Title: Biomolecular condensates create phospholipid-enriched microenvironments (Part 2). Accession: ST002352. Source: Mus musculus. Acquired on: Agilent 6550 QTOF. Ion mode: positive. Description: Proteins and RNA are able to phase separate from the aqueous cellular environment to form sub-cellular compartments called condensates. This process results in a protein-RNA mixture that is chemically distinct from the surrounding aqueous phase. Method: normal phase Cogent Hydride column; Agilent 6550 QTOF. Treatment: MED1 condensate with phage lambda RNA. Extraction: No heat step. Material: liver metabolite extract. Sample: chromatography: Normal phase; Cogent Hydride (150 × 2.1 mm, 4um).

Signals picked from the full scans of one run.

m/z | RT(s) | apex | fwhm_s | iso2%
366.2 | 754 | 1.8e4 | 60 | -
785.2 | 754 | 1.7e4 | 6 | -
222.1 | 765 | 1.7e4 | 27 | -
915.2 | 767 | 1.8e4 | 29 | -
901.2 | 789 | 2.8e4 | 85 | -
329.1 | 814 | 2.5e4 | 75 | -
321.1 | 824 | 2.2e4 | 112 | -
262.2 | 846 | 2.7e4 | 5 | -
372.1 | 855 | 2.6e4 | 41 | -
233.1 | 857 | 2.5e4 | 152 | -
233.1 | 881 | 2.3e4 | 14 | -
141.1 | 882 | 3.4e4 | 12 | -
372.1 | 889 | 2.3e4 | 5 | -
174.1 | 944 | 3.1e4 | 274 | -
143.1 | 975 | 2.4e4 | 12 | -
321.1 | 1104 | 2.1e4 | 8 | -
629.2 | 1138 | 2.0e4 | 61 | -
368.1 | 1143 | 1.5e4 | 82 | -
64.0 | 1149 | 2.6e4 | 74 | -
651.1 | 1153 | 1.4e4 | 28 | -
105.0 | 1154 | 2.4e4 | 52 | -
359.0 | 1156 | 1.8e4 | 38 | -
318.1 | 1157 | 1.9e4 | 86 | -
393.1 | 1169 | 1.1e4 | 12 | -
331.1 | 1170 | 2.8e4 | 85 | -
249.1 | 1204 | 1.3e4 | 41 | -
222.1 | 1209 | 1.5e4 | 78 | -
317.1 | 1300 | 3.4e4 | 24 | -
321.1 | 1305 | 3.0e4 | 225 | -
236.1 | 1322 | 1.2e4 | 9 | -
317.1 | 1341 | 1.9e4 | 21 | -
296.0 | 1345 | 1.6e4 | 137 | -
330.1 | 1359 | 1.5e4 | 7 | -
310.1 | 1360 | 7.6e3 | 20 | -
279.0 | 1361 | 7.9e3 | 9 | -
249.1 | 1363 | 1.8e4 | 84 | -
306.1 | 1366 | 9.2e3 | 25 | -
383.3 | 1369 | 1.1e4 | 38 | -
279.0 | 1371 | 9.6e3 | 8 | -
437.0 | 1372 | 7.5e3 | 36 | -
449.3 | 1372 | 4.6e3 | 8 | -
515.9 | 1374 | 9.8e3 | 81 | -
517.9 | 1374 | 5.8e3 | 19 | -
117.1 | 1376 | 6.2e3 | 13 | -
518.9 | 1376 | 1.2e4 | 115 | -
383.2 | 1376 | 9.8e3 | 6 | -
173.1 | 1377 | 6.1e3 | 16 | -
306.1 | 1378 | 1.0e4 | 11 | -
121.1 | 1379 | 7.3e3 | 25 | -
255.0 | 1380 | 5.9e3 | 14 | -
198.2 | 1381 | 6.1e3 | 16 | -
191.1 | 1381 | 4.8e3 | 9 | -
279.0 | 1382 | 1.3e4 | 12 | -
163.1 | 1382 | 8.0e3 | 40 | -
440.9 | 1382 | 5.7e3 | 18 | -
143.1 | 1383 | 6.5e3 | 21 | -
622.9 | 1383 | 6.2e3 | 24 | -
319.9 | 1385 | 7.6e3 | 29 | -
177.1 | 1386 | 3.4e4 | 117 | -
339.0 | 1386 | 6.8e3 | 32 | -
514.9 | 1387 | 1.4e4 | 148 | -
512.9 | 1388 | 2.0e4 | 200 | -
333.0 | 1388 | 1.1e4 | 79 | -
618.9 | 1389 | 7.2e3 | 39 | -
418.0 | 1390 | 1.5e4 | 149 | -
291.1 | 1393 | 7.9e3 | 25 | -
237.0 | 1393 | 6.5e3 | 20 | -
617.9 | 1394 | 1.8e4 | 175 | -
360.0 | 1396 | 6.8e3 | 30 | -
317.9 | 1398 | 1.1e4 | 73 | -
249.1 | 1399 | 2.7e4 | 33 | -
243.0 | 1399 | 7.0e3 | 8 | -
528.0 | 1401 | 1.1e4 | 106 | -
383.3 | 1402 | 1.1e4 | 87 | -
275.0 | 1403 | 8.7e3 | 45 | -
417.0 | 1405 | 7.6e3 | 44 | -
119.1 | 1407 | 1.3e4 | 155 | -
392.0 | 1407 | 1.3e4 | 110 | -
289.0 | 1408 | 1.4e4 | 124 | -
342.0 | 1409 | 1.8e4 | 147 | -
436.0 | 1413 | 2.4e4 | 228 | -
367.2 | 1414 | 1.7e4 | 105 | -
435.0 | 1414 | 1.2e4 | 134 | -
461.4 | 1416 | 8.7e3 | 66 | -
249.1 | 1419 | 3.0e4 | 17 | -
616.9 | 1421 | 1.1e4 | 105 | -
217.1 | 1421 | 1.1e4 | 101 | -
330.1 | 1423 | 2.9e4 | 64 | -
303.0 | 1423 | 1.2e4 | 119 | -
462.0 | 1423 | 8.3e3 | 9 | -
450.0 | 1424 | 9.1e3 | 60 | -
236.1 | 1425 | 3.2e4 | 153 | -
327.0 | 1429 | 2.0e4 | 153 | -
359.0 | 1430 | 1.2e4 | 117 | -
280.0 | 1435 | 2.6e4 | 198 | -
310.1 | 1436 | 1.8e4 | 156 | -
249.1 | 1438 | 2.9e4 | 16 | -
222.1 | 1439 | 2.0e4 | 299 | -
215.0 | 1442 | 1.6e4 | 107 | -
184.1 | 1442 | 1.4e4 | 161 | -
